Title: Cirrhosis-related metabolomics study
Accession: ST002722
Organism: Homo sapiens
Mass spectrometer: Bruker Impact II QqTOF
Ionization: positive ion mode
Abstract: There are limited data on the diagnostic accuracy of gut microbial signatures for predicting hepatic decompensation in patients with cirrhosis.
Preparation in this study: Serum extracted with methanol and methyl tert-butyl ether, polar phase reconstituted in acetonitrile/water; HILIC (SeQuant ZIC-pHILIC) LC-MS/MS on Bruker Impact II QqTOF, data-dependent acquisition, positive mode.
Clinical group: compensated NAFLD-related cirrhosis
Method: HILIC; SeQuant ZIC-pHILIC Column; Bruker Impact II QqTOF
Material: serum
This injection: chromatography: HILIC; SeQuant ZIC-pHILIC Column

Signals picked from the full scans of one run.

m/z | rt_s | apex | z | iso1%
380.263 | 438 | 8.6e2 | - | -
956.612 | 438 | 5.8e2 | - | -
495.337 | 440 | 7.4e2 | - | -
428.284 | 446 | 2.4e3 | - | -
231.103 | 446 | 1.8e3 | - | -
454.301 | 446 | 1.6e3 | - | -
419.262 | 446 | 7.9e2 | - | -
707.431 | 446 | 7.7e2 | - | -
907.587 | 446 | 5.1e2 | - | -
433.242 | 446 | 4.1e2 | - | -
658.417 | 446 | 4.1e2 | - | -
456.317 | 449 | 7.1e2 | - | -
125.075 | 449 | 7.1e2 | - | -
477.291 | 449 | 6.6e2 | - | -
483.260 | 449 | 4.5e2 | - | -
518.331 | 451 | 2.1e3 | 1 | 28
438.276 | 451 | 5.4e2 | - | -
825.531 | 451 | 3.9e2 | - | -
228.202 | 455 | 8.1e2 | - | -
168.074 | 455 | 7.6e2 | - | -
484.375 | 455 | 7.4e2 | - | -
455.303 | 455 | 3.9e2 | - | -
282.108 | 457 | 1.4e3 | - | -
148.048 | 457 | 1.3e3 | - | -
116.075 | 457 | 8.7e2 | - | -
547.363 | 457 | 6.6e2 | - | -
954.603 | 457 | 6.5e2 | - | -
789.504 | 457 | 5.2e2 | - | -
311.208 | 457 | 4.9e2 | - | -
281.080 | 460 | 1.2e3 | - | -
258.114 | 460 | 1.1e3 | - | -
190.088 | 460 | 1.0e3 | - | -
564.303 | 460 | 9.4e2 | - | -
511.400 | 460 | 7.8e2 | - | -
783.584 | 460 | 7.4e2 | - | -
715.459 | 460 | 7.3e2 | - | -
889.564 | 460 | 5.5e2 | - | -
777.700 | 460 | 5.2e2 | - | -
478.300 | 460 | 5.2e2 | - | -
680.491 | 460 | 4.6e2 | - | -
144.070 | 460 | 4.5e2 | - | -
846.537 | 460 | 4.3e2 | - | -
173.026 | 460 | 3.9e2 | - | -
760.594 | 463 | 1.9e3 | - | -
540.302 | 463 | 1.6e3 | 1 | 37
132.107 | 463 | 1.6e3 | - | -
784.594 | 463 | 1.4e3 | - | -
148.066 | 463 | 1.2e3 | - | -
676.556 | 463 | 9.2e2 | - | -
731.611 | 463 | 5.5e2 | - | -
787.610 | 465 | 9.9e2 | - | -
566.318 | 465 | 7.9e2 | - | -
568.344 | 465 | 7.5e2 | - | -
191.054 | 465 | 7.4e2 | - | -
102.059 | 465 | 7.2e2 | - | -
131.123 | 465 | 6.8e2 | - | -
808.592 | 465 | 6.0e2 | - | -
412.259 | 465 | 5.8e2 | - | -
500.285 | 465 | 5.8e2 | - | -
483.336 | 465 | 5.2e2 | - | -
729.601 | 468 | 9.1e2 | - | -
313.281 | 468 | 5.1e2 | - | -
663.419 | 468 | 4.3e2 | - | -
761.591 | 471 | 6.7e2 | - | -
104.075 | 473 | 7.7e2 | - | -
153.026 | 473 | 7.1e2 | - | -
246.213 | 476 | 1.7e3 | - | -
166.092 | 476 | 1.3e3 | - | -
806.579 | 476 | 6.7e2 | - | -
120.085 | 476 | 6.7e2 | - | -
421.280 | 476 | 6.0e2 | - | -
429.286 | 476 | 5.5e2 | - | -
168.093 | 479 | 1.9e3 | - | -
287.204 | 479 | 1.1e3 | - | -
316.120 | 479 | 8.5e2 | - | -
219.129 | 479 | 7.0e2 | - | -
150.081 | 479 | 6.1e2 | - | -
855.345 | 482 | 1.9e3 | - | -
395.125 | 482 | 1.0e3 | - | -
329.150 | 482 | 6.0e2 | - | -
621.324 | 484 | 1.9e3 | 1 | 45
597.322 | 484 | 1.7e3 | - | -
159.082 | 484 | 1.0e3 | - | -
183.108 | 484 | 7.0e2 | - | -
141.070 | 484 | 6.3e2 | - | -
613.428 | 489 | 2.3e3 | 1 | 34
204.092 | 489 | 2.2e3 | - | -
140.073 | 489 | 1.7e3 | - | -
132.106 | 489 | 1.6e3 | - | -
222.104 | 489 | 1.5e3 | - | -
641.459 | 489 | 1.1e3 | - | -
201.118 | 489 | 1.0e3 | - | -
182.108 | 492 | 2.4e3 | - | -
176.145 | 492 | 1.8e3 | - | -
186.082 | 492 | 8.2e2 | - | -
209.061 | 497 | 2.2e3 | - | -
128.075 | 498 | 7.9e2 | - | -
753.446 | 498 | 6.4e2 | - | -
241.088 | 501 | 1.2e3 | - | -
515.215 | 501 | 1.2e3 | - | -
317.214 | 501 | 1.1e3 | - | -
240.104 | 501 | 8.2e2 | - | -
436.259 | 502 | 1.0e3 | - | -
84.085 | 502 | 1.0e3 | - | -
131.123 | 502 | 4.5e2 | - | -
456.312 | 505 | 6.0e2 | - | -
186.118 | 507 | 9.1e2 | - | -
810.608 | 507 | 6.2e2 | - | -
676.561 | 507 | 6.1e2 | - | -
783.574 | 508 | 5.4e2 | - | -
806.575 | 508 | 4.4e2 | - | -
145.037 | 510 | 1.6e3 | - | -
103.054 | 510 | 9.0e2 | - | -
132.070 | 510 | 8.3e2 | - | -
162.064 | 510 | 8.9e2 | - | -
144.987 | 510 | 5.1e2 | - | -
114.132 | 512 | 8.2e2 | - | -
295.136 | 515 | 2.1e3 | - | -
303.198 | 515 | 1.9e3 | - | -
105.034 | 515 | 1.3e3 | - | -
290.093 | 515 | 1.0e3 | - | -
160.102 | 516 | 1.6e3 | - | -
160.138 | 518 | 1.1e3 | - | -
158.123 | 518 | 7.1e2 | - | -
148.102 | 519 | 2.5e3 | - | -
294.162 | 519 | 1.1e3 | - | -
315.238 | 519 | 7.4e2 | - | -
281.120 | 520 | 5.8e2 | - | -
153.081 | 523 | 2.4e3 | - | -
88.026 | 523 | 1.1e3 | - | -
183.107 | 523 | 7.0e2 | - | -
311.209 | 523 | 6.8e2 | - | -
135.070 | 523 | 8.1e2 | - | -
201.119 | 523 | 7.3e2 | - | -
178.059 | 529 | 1.5e3 | - | -
333.152 | 529 | 6.1e2 | - | -
600.337 | 532 | 1.9e3 | - | -
244.099 | 532 | 1.1e3 | - | -
121.069 | 532 | 7.9e2 | - | -
148.081 | 535 | 2.3e3 | - | -
576.338 | 535 | 1.8e3 | - | -
377.180 | 535 | 1.5e3 | - | -
624.339 | 535 | 1.0e3 | - | -
146.123 | 535 | 9.9e2 | - | -
100.116 | 535 | 9.8e2 | - | -
222.103 | 535 | 8.7e2 | - | -
602.352 | 535 | 8.5e2 | - | -
105.049 | 535 | 8.3e2 | - | -
312.119 | 535 | 5.7e2 | - | -
676.555 | 538 | 6.5e2 | - | -
204.092 | 538 | 6.1e2 | - | -
338.142 | 538 | 6.1e2 | - | -
552.337 | 541 | 9.8e2 | - | -
707.431 | 541 | 7.8e2 | - | -
550.322 | 544 | 2.4e3 | - | -
526.321 | 544 | 2.2e3 | - | -
155.016 | 547 | 1.8e3 | - | -
762.593 | 547 | 5.9e2 | - | -
200.134 | 550 | 1.2e3 | - | -
221.098 | 550 | 8.4e2 | - | -
521.354 | 550 | 5.4e2 | - | -
566.351 | 553 | 2.2e3 | - | -
689.570 | 553 | 9.5e2 | - | -
838.868 | 553 | 7.3e2 | - | -
785.652 | 553 | 7.1e2 | - | -
734.578 | 553 | 6.6e2 | - | -
499.222 | 557 | 2.0e3 | - | -
542.353 | 557 | 1.9e3 | - | -
166.058 | 557 | 1.0e3 | - | -
181.076 | 557 | 9.3e2 | - | -
510.362 | 557 | 8.7e2 | - | -
768.599 | 557 | 5.6e2 | - | -
132.071 | 559 | 2.3e3 | - | -
675.553 | 559 | 2.0e3 | - | -
115.055 | 559 | 1.4e3 | - | -
94.069 | 559 | 1.0e3 | - | -
343.197 | 559 | 8.7e2 | - | -
810.610 | 562 | 1.8e3 | - | -
114.059 | 562 | 1.6e3 | - | -
729.596 | 562 | 1.5e3 | 1 | 48
806.578 | 562 | 1.3e3 | 1 | 68
808.593 | 562 | 1.0e3 | - | -
813.693 | 562 | 1.0e3 | - | -
812.622 | 562 | 9.3e2 | - | -
577.212 | 562 | 9.1e2 | - | -
811.674 | 562 | 6.6e2 | - | -
731.613 | 566 | 1.7e3 | - | -
225.097 | 566 | 1.7e3 | - | -
426.365 | 566 | 1.2e3 | - | -
424.349 | 566 | 9.9e2 | - | -
400.350 | 569 | 1.4e3 | - | -
97.032 | 575 | 2.2e3 | - | -
99.048 | 575 | 9.8e2 | - | -
86.064 | 578 | 9.9e2 | - | -
136.053 | 583 | 1.1e3 | - | -
148.119 | 583 | 7.7e2 | - | -
428.286 | 583 | 5.1e2 | - | -
83.064 | 585 | 6.8e2 | - | -
230.103 | 587 | 2.5e3 | - | -
88.043 | 587 | 2.2e3 | - | -
